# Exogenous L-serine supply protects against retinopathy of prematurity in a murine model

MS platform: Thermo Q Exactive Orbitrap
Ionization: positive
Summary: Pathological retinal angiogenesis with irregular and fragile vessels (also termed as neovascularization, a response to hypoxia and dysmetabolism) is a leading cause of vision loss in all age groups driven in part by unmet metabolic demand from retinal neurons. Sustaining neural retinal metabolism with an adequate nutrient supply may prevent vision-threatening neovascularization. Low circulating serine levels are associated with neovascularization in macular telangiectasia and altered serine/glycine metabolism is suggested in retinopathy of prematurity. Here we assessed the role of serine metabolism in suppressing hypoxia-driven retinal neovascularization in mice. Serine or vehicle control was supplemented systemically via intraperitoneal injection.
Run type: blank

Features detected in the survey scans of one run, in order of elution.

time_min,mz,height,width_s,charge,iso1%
2.84,137.1069,1.8e4,166,-,-
2.84,346.0701,1.7e4,11,-,-
2.84,146.9484,1.2e4,9,-,-
2.84,167.0548,1.1e4,8,-,-
2.84,315.2994,1.0e4,156,-,-
2.87,298.0807,3.0e4,7,-,-
2.87,391.0038,2.9e4,8,-,-
2.87,389.1103,2.8e4,7,-,-
2.87,190.0706,2.4e4,7,-,-
2.87,407.8752,2.1e4,10,-,-
2.87,149.0443,1.3e4,8,-,-
2.89,310.0409,4.4e4,12,-,-
2.89,337.9532,4.4e4,9,-,-
2.89,329.1709,4.3e4,8,-,-
2.89,252.9961,3.8e4,7,-,-
2.89,448.9012,3.7e4,9,-,-
2.89,405.8768,2.8e4,7,-,-
2.89,167.0333,2.7e4,9,-,-
2.89,315.0917,2.2e4,7,-,-
2.89,105.0449,2.1e4,546,-,-
2.89,82.0655,2.1e4,11,-,-
2.92,380.9878,4.5e4,10,-,-
2.92,71.9906,3.8e4,6,-,-
2.92,361.2207,3.6e4,8,-,-
2.92,451.1630,3.6e4,9,-,-
2.92,135.1165,3.2e4,17,-,-
2.92,174.9916,2.6e4,6,-,-
2.92,88.4594,2.4e4,9,-,-
2.92,175.1111,2.2e4,20,-,-
2.92,281.2465,2.2e4,10,-,-
2.92,133.9984,1.9e4,12,-,-
2.94,258.9856,4.4e4,12,-,-
2.94,86.0063,4.3e4,7,-,-
2.94,225.0419,4.1e4,20,-,-
2.94,232.1686,3.8e4,7,-,-
2.94,348.9369,3.8e4,11,-,-
2.94,209.1892,3.7e4,7,-,-
2.94,446.9036,3.4e4,13,-,-
2.94,95.0732,3.4e4,7,-,-
2.94,357.0480,3.3e4,11,-,-
2.94,161.0237,3.3e4,9,-,-
2.94,419.3141,3.3e4,176,-,-
2.94,295.2257,3.2e4,12,-,-
2.94,93.0405,3.1e4,14,-,-
2.94,201.1630,3.0e4,12,-,-
2.94,529.8657,2.9e4,6,-,-
2.94,187.0284,2.8e4,12,-,-
2.94,339.9489,2.7e4,9,-,-
2.94,272.2210,2.7e4,8,-,-
2.94,345.0608,2.6e4,7,-,-
2.94,199.1684,2.6e4,30,-,-
2.94,84.6803,2.4e4,13,-,-
2.94,195.1009,2.3e4,18,-,-
2.94,115.5388,2.0e4,12,-,-
2.94,279.1944,1.7e4,16,-,-
2.97,331.1291,4.4e4,13,-,-
2.97,309.1683,4.3e4,10,-,-
2.97,297.9222,4.3e4,4,-,-
2.97,113.0598,4.1e4,26,-,-
2.97,298.9298,4.0e4,7,-,-
2.97,249.1839,3.8e4,13,-,-
2.97,200.2001,3.7e4,12,-,-
2.97,81.0703,3.3e4,34,-,-
2.97,288.2522,3.2e4,10,-,-
2.97,310.9754,3.0e4,8,-,-
2.97,174.1271,3.0e4,13,-,-
2.97,210.1844,3.0e4,10,-,-
2.97,78.3587,2.9e4,16,-,-
2.97,69.8939,2.5e4,13,-,-
2.97,201.0507,2.5e4,10,-,-
2.97,100.6471,2.4e4,13,-,-
2.97,224.9483,2.4e4,6,-,-
2.97,396.3304,2.3e4,12,-,-
2.97,149.1320,2.2e4,11,-,-
2.97,219.0466,2.2e4,17,-,-
2.97,462.1592,2.0e4,7,-,-
2.97,353.8406,1.9e4,9,-,-
2.97,157.2612,1.9e4,9,-,-
2.99,155.1424,4.4e4,10,-,-
2.99,186.1845,4.3e4,16,-,-
2.99,297.1686,4.3e4,9,-,-
2.99,151.0959,4.3e4,13,-,-
2.99,217.1215,4.2e4,9,-,-
2.99,297.2412,4.2e4,16,-,-
2.99,133.1008,4.0e4,17,-,-
2.99,84.6795,3.9e4,9,-,-
2.99,195.1372,3.7e4,17,-,-
2.99,244.9862,3.6e4,6,-,-
2.99,558.4188,3.5e4,11,-,-
2.99,326.1616,3.4e4,8,-,-
2.99,217.1612,3.4e4,7,-,-
2.99,406.8721,3.4e4,13,-,-
2.99,279.2308,3.2e4,16,-,-
2.99,287.9920,3.0e4,7,-,-
2.99,308.9059,2.9e4,11,-,-
2.99,197.1164,2.8e4,14,-,-
2.99,207.1008,2.5e4,7,-,-
2.99,72.0449,2.5e4,17,-,-
2.99,153.1269,2.2e4,17,-,-
2.99,200.9330,2.2e4,9,-,-
